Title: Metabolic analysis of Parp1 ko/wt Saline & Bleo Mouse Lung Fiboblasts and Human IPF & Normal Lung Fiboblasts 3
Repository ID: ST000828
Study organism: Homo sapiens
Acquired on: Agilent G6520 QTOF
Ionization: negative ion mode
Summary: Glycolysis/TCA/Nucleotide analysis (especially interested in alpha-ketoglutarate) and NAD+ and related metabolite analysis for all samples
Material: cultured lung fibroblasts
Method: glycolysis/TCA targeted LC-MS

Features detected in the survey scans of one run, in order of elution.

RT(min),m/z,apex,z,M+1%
9.56,214.145,9.3e2,-,-
9.56,435.084,7.7e2,-,-
9.59,152.002,8.5e2,-,-
9.63,176.989,8.2e2,-,-
9.63,269.246,7.7e2,-,-
9.64,982.296,8.8e2,-,-
9.64,968.992,7.3e2,-,-
9.64,345.010,6.4e2,-,-
9.64,305.246,5.9e2,-,-
9.64,757.981,5.9e2,-,-
9.64,882.023,5.6e2,-,-
9.68,253.214,9.1e2,-,-
9.68,194.905,5.4e2,-,-
9.68,225.075,4.7e2,-,-
9.69,262.061,7.2e2,-,-
9.69,884.006,5.0e2,-,-
9.73,387.018,6.3e2,-,-
9.73,303.230,4.6e2,-,-
9.74,199.167,7.9e2,-,-
9.74,332.913,5.1e2,-,-
9.76,325.015,7.8e2,-,-
9.78,755.988,1.0e3,-,-
9.78,271.085,6.0e2,-,-
9.78,314.904,4.6e2,-,-
9.81,174.990,8.3e2,-,-
9.81,340.992,4.7e2,-,-
9.83,138.019,9.3e2,-,-
9.83,999.018,7.7e2,-,-
9.83,209.070,5.1e2,-,-
9.83,152.935,4.7e2,-,-
9.86,435.081,8.5e2,-,-
9.86,136.891,7.5e2,-,-
9.86,142.018,6.8e2,-,-
9.86,180.996,5.6e2,-,-
9.86,118.969,5.5e2,-,-
9.86,279.233,4.9e2,-,-
9.88,311.166,5.5e2,-,-
9.88,316.064,5.1e2,-,-
9.89,253.218,9.2e2,-,-
9.89,969.002,6.1e2,-,-
9.89,311.171,5.8e2,-,-
9.91,208.071,1.0e3,-,-
9.91,286.911,7.4e2,-,-
9.91,276.047,4.8e2,-,-
9.93,242.178,4.7e2,-,-
9.93,279.236,4.6e2,-,-
9.94,380.989,6.4e2,-,-
9.94,941.003,4.8e2,-,-
9.96,325.020,7.2e2,-,-
9.96,211.064,4.6e2,-,-
9.99,174.988,7.6e2,-,-
9.99,1008.001,7.0e2,-,-
10.01,1176.231,8.0e2,1,38
10.01,897.016,5.8e2,-,-
10.01,242.174,5.2e2,-,-
10.01,1005.009,4.9e2,-,-
10.04,223.023,7.1e2,-,-
10.04,176.984,6.0e2,-,-
10.06,293.176,6.7e2,-,-
10.06,279.233,5.1e2,-,-
10.07,199.171,8.8e2,-,-
10.07,145.060,7.0e2,-,-
10.09,116.072,5.8e2,-,-
10.11,227.201,1.1e3,-,-
10.11,208.072,8.4e2,-,-
10.11,417.070,7.3e2,-,-
10.11,994.028,5.8e2,-,-
10.11,225.078,5.2e2,-,-
10.12,176.041,8.6e2,-,-
10.12,325.017,6.6e2,-,-
10.12,171.099,5.7e2,-,-
10.14,174.989,9.2e2,-,-
10.14,299.001,8.4e2,-,-
10.14,336.894,4.7e2,-,-
10.16,316.062,7.0e2,-,-
10.16,271.156,6.5e2,-,-
10.16,197.803,5.5e2,-,-
10.22,269.248,7.3e2,-,-
10.22,192.957,4.6e2,-,-
10.24,325.015,7.3e2,-,-
10.26,299.005,9.1e2,-,-
10.26,235.180,6.1e2,-,-
10.27,271.082,6.8e2,-,-
10.27,262.061,5.4e2,-,-
10.27,113.021,5.3e2,-,-
10.27,259.921,5.2e2,-,-
10.27,757.980,4.6e2,-,-
10.29,142.020,5.9e2,-,-
10.29,999.024,4.7e2,-,-
10.32,345.088,9.9e2,-,-
10.32,257.924,6.0e2,-,-
10.32,195.809,5.2e2,-,-
10.34,603.957,6.0e2,-,-
10.36,305.020,1.0e3,-,-
10.36,856.977,9.1e2,-,-
10.36,187.095,5.4e2,-,-
10.37,209.069,5.2e2,-,-
10.39,312.906,1.0e3,-,-
10.39,332.914,7.3e2,-,-
10.39,314.907,5.9e2,-,-
10.41,250.039,7.5e2,-,-
10.41,271.154,6.1e2,-,-
10.42,388.131,6.4e2,-,-
10.44,345.092,7.3e2,-,-
10.44,417.073,6.5e2,-,-
10.44,380.999,6.1e2,-,-
10.46,199.168,7.7e2,-,-
10.46,223.023,6.5e2,-,-
10.46,983.267,4.7e2,-,-
10.51,755.982,1.1e3,-,-
10.51,269.244,7.5e2,-,-
10.51,693.972,7.2e2,-,-
10.51,796.025,4.6e2,-,-
10.52,1007.994,6.5e2,-,-
10.54,197.809,6.2e2,-,-
10.56,276.046,5.9e2,-,-
10.57,171.101,7.9e2,-,-
10.57,176.986,7.1e2,-,-
10.57,194.905,5.5e2,-,-
10.60,279.232,6.8e2,-,-
10.60,257.924,5.2e2,-,-
10.62,250.040,6.3e2,-,-
10.62,271.082,5.8e2,-,-
10.64,305.019,1.0e3,-,-
10.64,130.087,7.5e2,-,-
10.65,728.992,7.3e2,-,-
10.65,339.028,4.9e2,-,-
10.67,223.019,9.4e2,-,-
10.70,1080.016,6.3e2,-,-
10.70,856.987,6.0e2,-,-
10.70,423.091,6.0e2,-,-
10.70,92.928,5.2e2,-,-
10.74,125.042,7.2e2,-,-
10.75,235.180,7.2e2,-,-
10.75,332.919,6.0e2,-,-
10.77,603.956,6.9e2,-,-
10.79,192.959,7.2e2,-,-
10.79,194.905,5.8e2,-,-
10.79,211.064,5.3e2,-,-
10.79,994.031,4.9e2,-,-
10.79,195.811,4.9e2,-,-
10.82,227.197,9.1e2,-,-
10.82,312.907,7.8e2,-,-
10.82,136.890,5.8e2,-,-
10.84,250.035,6.0e2,-,-
10.87,298.999,8.7e2,-,-
10.87,417.074,5.5e2,-,-
10.89,174.954,4.6e2,-,-
10.90,177.039,5.8e2,-,-
10.90,728.997,5.2e2,-,-
10.90,288.908,4.8e2,-,-
10.92,1007.994,5.2e2,-,-
10.92,142.019,4.8e2,-,-
10.94,176.987,7.5e2,-,-
10.94,271.087,5.7e2,-,-
10.95,728.991,8.6e2,-,-
10.95,269.246,5.7e2,-,-
10.95,262.061,5.3e2,-,-
10.97,989.026,4.6e2,-,-
10.99,281.245,1.1e3,-,-
10.99,174.987,6.1e2,-,-
10.99,958.331,4.8e2,-,-
11.04,380.995,5.7e2,-,-
11.05,235.181,8.0e2,-,-
11.05,316.063,6.5e2,-,-
11.07,171.100,6.0e2,-,-
11.07,276.046,5.7e2,-,-
11.07,332.911,4.7e2,-,-
11.09,263.053,8.9e2,-,-
11.09,130.087,8.0e2,-,-
11.09,209.066,5.5e2,-,-
11.09,709.942,5.5e2,-,-
11.12,299.004,1.0e3,-,-
11.12,882.024,6.1e2,-,-
11.12,481.958,5.1e2,-,-
11.12,136.889,5.0e2,-,-
11.15,235.177,6.8e2,-,-
11.15,329.086,4.9e2,-,-
11.17,286.910,8.4e2,-,-
11.17,181.005,4.9e2,-,-
11.18,142.018,5.2e2,-,-
11.20,271.084,5.7e2,-,-
11.20,174.952,5.1e2,-,-
11.22,176.986,8.5e2,-,-
11.23,984.011,1.1e3,-,-
11.23,312.905,9.6e2,-,-
11.23,249.973,5.8e2,-,-
11.23,161.839,5.0e2,-,-
11.25,174.989,5.3e2,-,-
11.25,136.933,4.6e2,-,-
11.28,276.051,7.8e2,-,-
11.28,940.003,6.4e2,-,-
11.28,177.040,5.0e2,-,-
11.28,387.022,4.6e2,-,-
11.33,437.091,8.6e2,-,-
11.33,173.957,6.8e2,-,-
11.33,195.809,6.2e2,-,-
11.35,197.806,6.6e2,-,-
11.35,250.980,5.6e2,-,-
11.37,305.022,7.9e2,-,-
